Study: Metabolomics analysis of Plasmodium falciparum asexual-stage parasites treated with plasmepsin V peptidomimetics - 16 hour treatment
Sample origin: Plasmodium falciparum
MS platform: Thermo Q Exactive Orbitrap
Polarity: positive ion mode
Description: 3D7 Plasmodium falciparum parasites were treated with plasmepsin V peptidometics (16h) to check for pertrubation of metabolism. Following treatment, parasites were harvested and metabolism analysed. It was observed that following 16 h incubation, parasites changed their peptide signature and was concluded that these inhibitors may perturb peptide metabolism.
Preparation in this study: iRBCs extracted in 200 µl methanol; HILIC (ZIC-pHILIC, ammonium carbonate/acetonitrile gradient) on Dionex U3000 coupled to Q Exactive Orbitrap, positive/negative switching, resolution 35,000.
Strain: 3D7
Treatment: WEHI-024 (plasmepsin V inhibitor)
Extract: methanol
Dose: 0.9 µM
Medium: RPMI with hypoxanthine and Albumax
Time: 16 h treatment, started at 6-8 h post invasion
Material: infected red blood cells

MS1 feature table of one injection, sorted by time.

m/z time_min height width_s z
218.974 18.75 1.0e5 32 -
268.104 18.75 7.6e4 288 -
682.517 18.75 3.8e4 24 -
452.359 18.77 6.1e4 38 -
342.265 18.77 5.3e4 17 -
218.110 18.77 5.1e4 116 -
285.241 18.79 1.4e5 220 -
453.277 18.79 6.9e4 328 -
142.938 18.79 4.6e4 21 -
349.766 18.80 6.2e4 22 -
453.410 18.80 6.1e4 19 -
340.192 18.80 5.4e4 4 -
227.217 18.80 3.6e4 8 -
195.959 18.82 4.1e4 17 -
302.565 18.90 5.1e4 14 -
340.190 18.92 7.6e4 7 -
114.091 18.92 7.6e4 277 -
177.055 18.92 3.7e4 12 -
227.221 18.92 3.7e4 6 -
195.065 18.99 4.6e4 172 -
462.350 18.99 4.1e4 10 -
424.102 19.05 9.5e4 12 -
234.077 19.12 6.2e4 126 -
226.180 19.12 5.3e4 85 -
306.093 19.12 4.9e4 12 -
340.717 19.12 4.2e4 28 -
340.293 19.17 6.6e4 68 -
340.180 19.21 6.6e4 9 -
340.327 19.21 6.2e4 5 2
453.219 19.21 4.1e4 7 -
227.212 19.21 3.6e4 5 -
453.449 19.21 3.5e4 9 -
340.191 19.31 5.5e4 8 -
285.742 19.31 4.8e4 43 -
227.138 19.31 3.8e4 8 -
306.075 19.31 3.6e4 12 -
227.151 19.36 4.8e4 70 -
195.968 19.37 5.7e4 176 -
166.050 19.39 2.5e5 310 -
223.096 19.39 1.6e5 381 -
312.217 19.39 5.2e4 11 -
392.286 19.41 6.8e4 59 -
183.065 19.41 5.3e4 10 -
453.395 19.41 4.4e4 11 -
212.074 19.41 4.1e4 141 -
142.948 19.42 4.1e4 29 -
277.730 19.42 3.5e4 11 -
128.070 19.48 4.2e4 49 -
453.410 19.49 7.0e4 30 -
218.984 19.51 8.6e4 106 -
227.138 19.51 6.2e4 5 -
340.315 19.51 5.6e4 16 2
178.903 19.56 5.1e4 84 -
453.466 19.61 4.5e4 18 -
340.717 19.63 4.0e4 33 -
236.181 19.68 3.6e4 5 -
239.127 19.71 5.6e4 179 -
351.249 19.73 6.7e4 9 -
340.338 19.74 8.4e4 18 -
130.966 19.74 4.0e4 26 -
383.216 19.74 3.7e4 15 -
132.121 19.76 1.3e5 29 -
342.265 19.76 4.4e4 12 -
340.315 19.80 6.3e4 13 2
453.429 19.80 4.1e4 11 -
373.233 19.81 7.4e4 217 -
106.086 19.84 9.0e4 35 -
340.293 19.84 5.7e4 33 -
340.203 19.86 7.0e4 8 2
340.216 19.90 1.1e5 383 -
227.137 19.90 4.5e4 4 -
294.206 19.90 3.9e4 60 -
308.568 19.91 4.2e4 5 -
85.064 19.91 4.2e4 348 -
300.203 19.95 7.7e4 68 -
245.186 19.96 5.6e4 133 -
340.327 19.98 7.1e4 7 2
453.448 19.98 3.8e4 7 -
227.212 19.98 3.6e4 7 -
340.179 20.00 6.0e4 13 -
176.924 20.00 3.8e4 33 -
162.929 20.01 6.4e4 163 -
340.302 20.03 9.7e4 283 -
227.199 20.03 5.2e4 16 -
462.349 20.03 4.3e4 33 -
227.138 20.08 4.2e4 9 -
340.804 20.08 4.1e4 11 -
453.395 20.08 3.9e4 31 -
453.238 20.08 3.8e4 10 -
413.790 20.11 7.0e4 122 -
340.315 20.13 5.2e4 21 -
349.766 20.15 6.8e4 76 -
177.957 20.23 6.7e4 163 -
300.706 20.25 3.9e4 6 -
340.717 20.27 3.9e4 21 -
252.144 20.32 9.8e4 360 -
299.712 20.32 4.7e4 22 -
599.400 20.32 4.5e4 85 -
412.796 20.32 3.6e4 9 -
148.039 20.33 4.8e4 151 -
526.374 20.33 3.8e4 7 -
205.154 20.35 7.9e4 22 -
227.152 20.35 4.4e4 61 -
214.647 20.37 1.1e5 14 2
165.055 20.37 3.9e4 57 -
302.899 20.37 3.8e4 10 -
340.328 20.40 1.1e5 7 -
340.177 20.40 7.5e4 3 -
453.450 20.40 5.9e4 4 -
227.212 20.40 5.2e4 7 -
212.128 20.40 4.7e4 9 -
227.129 20.40 4.1e4 6 -
217.950 20.45 5.1e4 113 -
137.984 20.47 4.7e4 100 -
96.957 20.50 5.9e4 171 -
412.796 20.50 4.2e4 18 -
370.252 20.52 1.2e5 15 -
185.128 20.57 3.2e5 15 2
340.191 20.59 7.4e4 24 2
340.315 20.59 3.9e4 12 -
322.992 20.60 3.7e4 9 -
105.110 20.62 2.8e5 23 -
123.040 20.62 3.7e4 140 -
340.225 20.65 1.0e5 27 -
341.002 20.65 5.4e4 59 -
104.093 20.65 4.2e4 10 -
215.949 20.65 4.1e4 6 -
340.293 20.69 4.6e4 22 -
322.076 20.70 3.8e4 8 -
104.114 20.74 3.7e4 14 -
340.177 20.75 6.3e4 8 2
342.265 20.75 4.4e4 23 -
340.328 20.77 7.3e4 4 2
227.212 20.77 3.7e4 12 -
453.448 20.77 3.7e4 12 -
299.712 20.79 3.5e4 6 -
304.937 20.84 5.5e4 16 -
340.203 20.87 4.9e4 33 -
462.348 20.94 3.6e4 16 -
263.910 20.97 4.1e4 91 -
212.062 20.97 3.7e4 14 -
309.165 21.01 4.6e4 24 -
340.293 21.01 3.8e4 33 -
122.071 21.04 5.2e4 27 -
340.339 21.06 4.7e4 14 -
175.144 21.14 1.5e5 13 1
351.250 21.21 3.5e4 39 -
298.187 21.26 9.5e4 15 1
203.150 21.30 7.1e4 15 -
139.018 21.33 2.0e5 495 -
130.086 21.36 4.7e4 16 -
281.921 21.42 5.1e4 74 -
204.901 21.42 4.7e4 55 -
104.107 21.43 5.2e4 6 -
123.594 21.50 1.0e5 11 -
498.401 21.50 7.1e4 141 1
157.028 21.52 3.6e4 169 -
97.991 21.62 2.9e5 511 -
171.959 21.69 5.4e4 116 -
344.954 21.74 5.1e4 43 -
300.965 21.74 3.6e4 70 -
362.788 21.90 4.2e4 51 -
337.899 21.95 8.6e4 11 -
247.166 21.97 4.7e4 119 -
354.925 21.97 4.0e4 10 -
211.036 22.00 5.5e4 15 -
177.086 22.02 5.6e4 12 -
160.181 22.02 4.0e4 46 -
212.072 22.03 1.3e5 13 -
230.081 22.03 8.1e4 15 1
189.055 22.03 4.1e4 17 -
344.185 22.03 3.6e4 10 -
155.079 22.05 9.2e4 14 1
303.134 22.05 5.2e4 11 -
161.128 22.07 3.8e4 13 -
257.933 22.10 2.6e5 12 -
274.959 22.10 5.5e4 11 -
96.957 22.31 3.9e4 18 -
272.233 22.55 4.8e4 120 -
225.052 22.60 5.5e4 17 -
244.097 22.62 6.5e4 19 -
130.086 22.64 3.5e5 13 1
169.095 22.64 9.0e4 17 1
203.070 22.65 4.7e4 18 -
283.037 22.67 3.7e4 18 -
226.086 22.69 1.2e5 17 -
212.087 23.44 3.6e4 15 -
175.089 23.92 5.4e4 22 1
175.131 23.99 4.0e4 24 -
219.109 24.03 4.7e4 23 -
158.092 24.03 4.4e4 23 -
386.206 24.04 4.7e4 16 1
176.116 24.06 1.2e5 24 -
175.135 24.06 8.4e4 26 -
197.101 24.06 4.4e4 25 -
175.106 24.08 8.9e4 24 -
212.087 24.10 3.8e4 11 -
175.094 24.11 5.8e4 15 -
231.076 24.11 5.4e4 20 -
175.139 24.11 5.2e4 20 -
